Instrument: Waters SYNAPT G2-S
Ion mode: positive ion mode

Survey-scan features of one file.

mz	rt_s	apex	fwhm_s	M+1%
365.194	414	6.6e2	24	-
221.117	414	5.4e2	96	-
427.232	414	5.2e2	20	-
199.180	414	5.1e2	91	-
275.126	414	4.9e2	35	-
141.069	414	4.9e2	40	-
287.164	414	4.6e2	32	-
317.211	414	4.2e2	40	-
165.068	414	4.2e2	49	-
271.205	418	1.0e3	20	-
223.096	418	8.6e2	29	-
339.268	418	7.3e2	37	-
377.229	418	6.9e2	29	-
126.971	418	6.6e2	40	-
310.201	418	6.5e2	35	-
265.141	418	6.3e2	32	-
455.225	418	6.1e2	32	-
140.996	418	5.1e2	76	-
226.151	418	5.0e2	22	-
129.069	418	4.5e2	29	-
223.205	418	3.9e2	37	-
171.118	418	3.6e2	37	-
309.205	418	3.5e2	32	-
215.180	422	9.3e2	29	-
213.164	422	9.0e2	25	-
128.062	422	6.2e2	48	-
347.183	422	5.7e2	52	-
301.075	422	5.2e2	37	-
467.226	422	4.7e2	28	-
335.181	422	4.4e2	40	-
227.179	422	3.5e2	33	-
116.972	422	3.3e2	48	-
245.189	422	3.3e2	20	-
511.250	426	9.8e2	32	-
171.149	426	8.9e2	48	-
159.957	426	5.3e2	28	-
469.236	426	4.5e2	40	-
120.081	426	3.5e2	36	-
319.226	426	2.9e2	48	-
237.110	426	2.4e2	56	-
